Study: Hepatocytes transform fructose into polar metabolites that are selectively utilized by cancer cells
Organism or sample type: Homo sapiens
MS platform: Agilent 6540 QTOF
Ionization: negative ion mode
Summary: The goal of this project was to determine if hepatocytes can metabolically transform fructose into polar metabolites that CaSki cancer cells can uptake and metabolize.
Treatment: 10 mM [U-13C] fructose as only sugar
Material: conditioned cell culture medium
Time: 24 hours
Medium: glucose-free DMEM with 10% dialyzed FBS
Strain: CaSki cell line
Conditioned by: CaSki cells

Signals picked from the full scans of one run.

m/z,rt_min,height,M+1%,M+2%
130.135,3.33,1.6e3,-,-
484.019,3.33,1.6e3,-,-
339.124,3.33,1.4e3,-,-
167.993,3.33,1.3e3,-,-
230.994,3.33,1.3e3,-,-
931.091,3.33,1.2e3,60,51
89.025,3.33,1.0e3,-,-
379.017,3.33,1.0e3,-,-
149.006,3.33,8.1e2,-,-
1066.136,3.33,7.1e2,-,-
953.076,3.33,7.0e2,-,-
325.988,3.33,6.5e2,-,-
354.973,3.34,1.3e3,-,-
1098.095,3.34,8.7e2,-,-
338.998,3.36,1.8e3,-,-
271.959,3.36,1.5e3,-,-
354.979,3.36,1.3e3,-,-
422.225,3.36,8.4e2,-,-
506.002,3.36,7.0e2,-,-
152.022,3.36,6.5e2,-,-
201.115,3.38,1.1e3,-,-
214.026,3.38,8.3e2,-,-
318.021,3.38,8.0e2,-,-
94.048,3.38,6.3e2,-,-
438.964,3.39,1.1e3,-,-
812.663,3.39,6.1e2,-,-
828.657,3.41,1.6e3,60,-
135.035,3.41,1.2e3,-,-
196.075,3.41,1.2e3,-,-
273.075,3.41,9.7e2,-,-
203.871,3.41,7.9e2,-,-
370.951,3.41,5.8e2,-,-
594.970,3.43,1.1e3,-,-
844.969,3.43,6.5e2,-,-
188.943,3.44,9.0e2,-,-
205.872,3.44,6.5e2,-,-
894.956,3.46,6.7e2,-,-
158.993,3.46,5.4e2,-,-
196.871,3.48,6.7e2,-,-
194.871,3.48,6.2e2,-,-
169.100,3.49,1.3e3,-,-
494.972,3.49,1.2e3,-,-
544.971,3.49,1.2e3,-,-
325.186,3.49,9.9e2,-,-
490.972,3.49,9.4e2,-,-
329.155,3.49,8.6e2,-,-
280.987,3.49,8.6e2,-,-
644.975,3.49,7.4e2,-,-
145.984,3.49,6.7e2,-,-
146.977,3.49,5.4e2,-,-
101.067,3.51,1.5e3,-,-
140.983,3.51,1.1e3,-,-
220.039,3.51,1.1e3,-,-
981.993,3.51,8.8e2,-,-
344.142,3.51,7.7e2,-,-
115.003,3.51,7.6e2,-,-
463.909,3.51,6.3e2,-,-
253.220,3.51,5.8e2,-,-
260.066,3.53,1.1e3,-,-
266.019,3.53,7.7e2,-,-
388.972,3.53,7.5e2,-,-
149.049,3.53,5.8e2,-,-
173.059,3.54,1.9e3,-,-
204.066,3.54,1.9e3,-,-
248.062,3.54,1.5e3,-,-
124.992,3.54,1.1e3,-,-
119.033,3.54,7.9e2,-,-
265.033,3.54,7.5e2,-,-
423.921,3.54,6.9e2,-,-
593.961,3.54,5.9e2,-,-
220.043,3.56,1.1e3,-,-
381.205,3.56,7.8e2,-,-
311.172,3.56,7.7e2,-,-
488.969,3.56,6.8e2,-,-
325.190,3.58,1.2e3,-,-
188.940,3.58,1.1e3,-,-
994.952,3.58,1.0e3,-,-
762.610,3.58,8.0e2,-,-
161.054,3.59,1.1e3,-,-
148.054,3.59,1.0e3,-,-
281.254,3.59,9.1e2,-,-
196.940,3.59,6.2e2,-,-
348.873,3.61,1.8e3,-,-
121.030,3.61,1.5e3,-,-
184.933,3.61,1.1e3,-,-
694.962,3.61,7.0e2,-,-
132.872,3.61,5.9e2,-,-
238.982,3.63,1.5e3,-,-
212.839,3.63,8.8e2,-,-
137.942,3.63,7.9e2,-,-
339.200,3.63,6.9e2,-,-
350.871,3.63,5.9e2,-,-
304.874,3.63,5.6e2,-,-
117.050,3.64,1.8e3,-,-
266.015,3.64,9.5e2,-,-
149.004,3.64,8.8e2,-,-
382.828,3.64,7.4e2,-,-
200.939,3.66,1.7e3,-,-
150.097,3.66,1.2e3,-,-
149.057,3.66,8.7e2,-,-
